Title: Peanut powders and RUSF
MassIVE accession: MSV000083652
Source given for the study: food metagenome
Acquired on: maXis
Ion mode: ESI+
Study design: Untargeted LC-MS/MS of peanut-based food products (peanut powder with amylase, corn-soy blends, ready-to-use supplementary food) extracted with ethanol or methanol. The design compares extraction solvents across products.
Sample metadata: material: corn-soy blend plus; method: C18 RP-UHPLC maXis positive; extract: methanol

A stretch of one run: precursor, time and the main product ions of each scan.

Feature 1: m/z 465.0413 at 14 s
strong (>30%): 381.0786
medium (5-30%): 85.0273 120.0647 122.9230 127.0386 136.9406 145.0501 148.9406 155.0192 166.9506 180.9754 198.9848 199.9893 241.0004 245.0488 246.0540 382.0786 383.0785 419.0349
weak (<5%): 181.9754 182.9711 192.0581 197.0268 213.0583 268.9488 283.0047 301.0183 372.2130

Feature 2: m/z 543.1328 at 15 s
strong (>30%): 543.1312
medium (5-30%): 245.0493 365.0939 381.0790 382.0865
weak (<5%): 85.0299 127.0374 145.0485 163.0588 174.0419 183.0470 191.0369 192.0534 203.0401 246.0531 247.0477 263.0620 264.0712 265.0762 272.0637 273.0815 275.0247 275.0660 293.0710 305.0714 366.0959 383.0759 395.0752

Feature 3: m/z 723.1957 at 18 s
strong (>30%): 381.0795
medium (5-30%): 200.0445 272.0642 281.0700 362.0987 365.1063 382.0834 383.0790
weak (<5%): 145.0495 163.0598 366.1096 367.1131

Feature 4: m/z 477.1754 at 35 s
strong (>30%): 242.0999 258.0645 276.0753
medium (5-30%): 128.0015 200.0578 218.0698 243.1017 259.0439 277.0799 294.0844 459.1657 477.1757
weak (<5%): 153.0520 210.0439 224.0900 228.0555 236.0811 240.0494 260.0594 329.1001 347.1111 411.1421 460.1753

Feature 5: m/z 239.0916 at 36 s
strong (>30%): 128.0014 146.0119
medium (5-30%): 83.9752 90.0562 98.0259 101.9867 124.0729 129.0024 137.9881 142.0854 155.9969 156.0322 174.0071 183.9927 184.0952 200.0588 202.1072 210.0438 218.0666 224.0895
weak (<5%): 98.9745 99.9714

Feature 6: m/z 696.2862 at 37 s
strong (>30%): 477.1765
medium (5-30%): 258.0636 276.0738 459.1672 478.1782
weak (<5%): 264.0841 277.0797 347.1113 388.1286 429.1520 460.1718 479.1826 481.1667

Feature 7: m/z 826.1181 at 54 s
strong (>30%): 188.0701 622.0303
medium (5-30%): 205.0956 623.0333
weak (<5%): 189.0734

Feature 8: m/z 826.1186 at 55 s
strong (>30%): 188.0695 622.0284
medium (5-30%): 189.0748 205.0961 623.0283
weak (<5%): 206.1007 249.0609

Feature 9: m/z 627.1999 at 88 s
strong (>30%): 333.0781 351.0878 624.0330
medium (5-30%): 204.0370 222.0454 334.0712 352.0847 457.9880 542.0066 625.0376
weak (<5%): 287.0719 305.0851 369.0933 462.1145 479.9964 498.1514 536.0923 560.0313

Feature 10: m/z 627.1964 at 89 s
strong (>30%): 333.0762 351.0839 624.0320
medium (5-30%): 204.0329 222.0429 295.1250 315.0733 334.0754 352.0932 477.9913 542.0090 625.0292 627.1942
weak (<5%): 166.0901 289.0904 498.1511 623.0322

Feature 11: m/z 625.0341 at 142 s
strong (>30%): 622.0286
medium (5-30%): 540.0056 623.0315
weak (<5%): 393.9711 455.9882 477.9900 558.0165

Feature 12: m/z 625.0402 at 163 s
strong (>30%): 622.0290
medium (5-30%): 540.0060 623.0322
weak (<5%): 393.9707 455.9886 475.9948 477.9903 558.0154

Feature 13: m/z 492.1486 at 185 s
strong (>30%): 492.1475
medium (5-30%): 360.1067
weak (<5%): 362.1247

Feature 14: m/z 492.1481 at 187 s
strong (>30%): 492.1479
medium (5-30%): 360.1101
weak (<5%): 198.0500 385.0458

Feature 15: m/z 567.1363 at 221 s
strong (>30%): 145.0287 177.0546
medium (5-30%): 146.0321 151.0378 175.0386 178.0571 181.0508 207.0670 565.2825
weak (<5%): 117.0311 233.0442

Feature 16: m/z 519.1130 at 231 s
strong (>30%): 271.0598 309.0076 315.0241 327.0183 333.0359 345.0276 363.0392
medium (5-30%): 272.0635 310.0092 311.0141 316.0292 328.0172 331.0375 334.0414 341.0242 346.0316 355.0358 356.0502 364.0417 471.0550
weak (<5%): 143.0034 145.0278 351.0466 359.0339 373.0544 409.0567 411.0448 489.0746

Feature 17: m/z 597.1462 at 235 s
strong (>30%): 175.0389 207.0654 255.0647
medium (5-30%): 147.0448 176.0432 181.0495 208.0665 256.0701 326.9962 369.0068 381.0037 471.0389
weak (<5%): 91.0563 119.0503 157.0399 209.0749 312.9800 330.9942 371.0133 395.0175 397.0020 413.0266

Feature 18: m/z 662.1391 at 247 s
strong (>30%): 175.0388 203.0324 207.0667 229.0462 455.0795
medium (5-30%): 119.0491 176.0400 181.0498 208.0655 215.0161 230.0503 257.0278 275.0385 395.0578 413.0659 429.0338 437.0665 452.2206 456.0830 481.0954 601.1116
weak (<5%): 151.0386 182.0536 204.0343 602.1101

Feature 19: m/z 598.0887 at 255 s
strong (>30%): 309.0072 327.0180 345.0294 363.0389 471.0589
medium (5-30%): 173.0216 177.0544 181.0481 199.0366 310.0136 328.0193 346.0331 351.0174 364.0440 369.0275 381.0302 383.0559 387.0413 405.0327 413.0551 425.0705 453.0556 472.0652 489.0745 513.0735 531.0752 549.0917 550.1022

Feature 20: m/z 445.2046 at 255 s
strong (>30%): 333.0793 445.2048
medium (5-30%): 334.0825
weak (<5%): 177.0540 201.0382 231.0184 249.0257 275.0697 291.0352 313.1611 335.0943

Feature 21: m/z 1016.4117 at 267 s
strong (>30%): 1016.4135
medium (5-30%): 190.0497
weak (<5%): 584.2422

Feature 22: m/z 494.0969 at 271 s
strong (>30%): 271.0619 309.0069
medium (5-30%): 272.0618 293.0414 327.0180 328.0220 345.0290 346.0354 363.0393
weak (<5%): 109.0287 127.0406 153.0195 273.0703 290.0335 294.0466 310.0069 351.0141 369.0250 405.0428 411.0370

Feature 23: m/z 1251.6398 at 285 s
strong (>30%): 163.0623 423.3627 441.3739
medium (5-30%): 85.0298 129.0546 141.0196 145.0481 147.0661 159.0255 174.0565 177.1646 207.0661 217.1967 219.1749 247.2093 255.0879 287.0734 309.1163 323.1009 352.1017 405.3515 424.3644 439.3581 442.3759 581.3880 599.3907 600.4133 617.4085

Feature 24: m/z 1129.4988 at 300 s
strong (>30%): 1129.5085
medium (5-30%): 63.5020 731.3197 1016.4235

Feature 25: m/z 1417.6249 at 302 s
strong (>30%): 1417.6248
medium (5-30%): 169.0506 229.0670 289.0911 523.1261
weak (<5%): 127.0368 290.0964 917.4823

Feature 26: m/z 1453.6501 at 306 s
strong (>30%): 169.0495 331.1025 437.3427 455.3508
medium (5-30%): 109.0275 163.0588 170.0531 207.1716 211.0595 271.0802 332.1062 419.3283 425.3418 438.3483 456.3564 473.3646 474.3658 649.3954
weak (<5%): 141.0181 159.0295 201.1654 215.1771 217.1557 231.1761 397.3144 420.3269 439.3509 631.3880

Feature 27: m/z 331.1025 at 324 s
strong (>30%): 109.0282 127.0381
medium (5-30%): 81.0346 97.0295 110.0294 169.0479
weak (<5%): 128.0434 139.0412

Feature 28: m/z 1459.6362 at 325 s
strong (>30%): 169.0498 1459.6366
medium (5-30%): 109.0286 331.1031 523.1177 959.4893
weak (<5%): 347.0985 505.1119 960.4792 997.4904

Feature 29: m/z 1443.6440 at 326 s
strong (>30%): 169.0494 1443.6427
medium (5-30%): 109.0280 331.1018 439.3535 507.1374 959.4963 981.4961 997.4949
weak (<5%): 110.0311 127.0383 139.0361 163.0599 170.0523 177.0397 211.0575 271.0837 332.1026 333.1085 421.3513 440.3642 457.3647 458.3843 615.3857 960.5032 982.5134 998.5163 1135.5173

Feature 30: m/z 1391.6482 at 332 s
strong (>30%): 109.0287 169.0495 331.1029 457.3692
medium (5-30%): 139.0363 170.0520 211.0610 271.0802 272.0863 332.1061 421.3430 422.3493 439.3571 440.3605 1297.5884
weak (<5%): 458.3654 459.3910 615.4072

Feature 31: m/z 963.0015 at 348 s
strong (>30%): 507.1336
medium (5-30%): 85.0297 129.0540 141.0192 147.0639 177.1649 203.1795 331.1026 423.3621 424.3655 441.3704 445.1300 481.0885 491.2389 491.7401 500.2467 508.1382 541.1031 733.3158 835.4155 853.4288 889.9922
weak (<5%): 217.1939 415.1214 489.1256 523.0964 889.4753 890.4725

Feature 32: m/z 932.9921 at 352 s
strong (>30%): 477.1232
medium (5-30%): 129.0554 301.0908 478.1273 786.4296 786.9269
weak (<5%): 85.0296 147.0661 215.1825 385.1088 415.1216 423.3650 459.1143 476.2375 479.1277 481.3663 557.2477 630.2681 632.3939 703.2900 787.4171 805.4050 859.4610 859.9495

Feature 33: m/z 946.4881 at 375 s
strong (>30%): 946.4855
medium (5-30%): 361.0773 362.0757
weak (<5%): 299.0746 437.1957 665.8608

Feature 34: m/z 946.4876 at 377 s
strong (>30%): 361.0748 946.4879
medium (5-30%): 140.0665 437.1778

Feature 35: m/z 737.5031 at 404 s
strong (>30%): 737.5026
medium (5-30%): 330.9100 695.9892

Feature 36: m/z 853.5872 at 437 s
strong (>30%): 853.5850

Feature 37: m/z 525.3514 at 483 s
strong (>30%): 525.3482
medium (5-30%): 522.5970
weak (<5%): 128.9554 201.1131 262.9231 331.2148

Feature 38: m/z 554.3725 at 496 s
strong (>30%): 554.3718
medium (5-30%): 128.9529 226.9552 551.6334
weak (<5%): 311.2930

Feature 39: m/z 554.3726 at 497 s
strong (>30%): 554.3721
medium (5-30%): 551.6369 552.6339
weak (<5%): 128.9523 237.1065 510.2894

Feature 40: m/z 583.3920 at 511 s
strong (>30%): 583.3924
medium (5-30%): 128.9590 519.2615
weak (<5%): 580.5900 581.6086

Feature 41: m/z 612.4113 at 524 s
strong (>30%): 612.4161
medium (5-30%): 158.9646 200.9527 216.9231 283.2643 609.3508
weak (<5%): 610.3401

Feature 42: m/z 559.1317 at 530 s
strong (>30%): 559.1309
medium (5-30%): 301.2152
weak (<5%): 226.9477 311.2957

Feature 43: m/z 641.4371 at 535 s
strong (>30%): 641.4337
medium (5-30%): 283.2695 284.2706 311.2961 638.6042 639.4285

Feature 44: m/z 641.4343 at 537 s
strong (>30%): 641.4338
medium (5-30%): 128.9534 283.2660 284.2712 311.2961
weak (<5%): 312.3046

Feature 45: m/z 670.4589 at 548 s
strong (>30%): 670.4537
medium (5-30%): 128.9530 200.9520 283.2655 311.2923 312.3012

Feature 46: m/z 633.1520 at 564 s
strong (>30%): 633.1496
weak (<5%): 132.9877 158.9651 329.2418 357.0599

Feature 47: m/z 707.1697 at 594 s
strong (>30%): 707.1678
medium (5-30%): 200.9529
weak (<5%): 184.8912 226.9515

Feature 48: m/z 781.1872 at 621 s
strong (>30%): 781.1854
medium (5-30%): 184.0755 216.9230 226.9530 242.8472
weak (<5%): 184.8902 207.0972

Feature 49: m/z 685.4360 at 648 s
strong (>30%): 685.4371
medium (5-30%): 123.0408 158.9633 181.0834 216.9239 226.9531 683.4240

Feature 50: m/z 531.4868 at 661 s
strong (>30%): 531.4865
medium (5-30%): 90.9780 158.9634 226.9525
weak (<5%): 175.0326 200.9516 216.9239 461.2190 529.3622 529.4055 529.4686

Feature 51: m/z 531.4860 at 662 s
strong (>30%): 531.4863
medium (5-30%): 90.9773 158.9637 226.9513
weak (<5%): 123.0425 200.9526 208.8903 211.0945 415.2820 528.4131 529.3472 529.4120
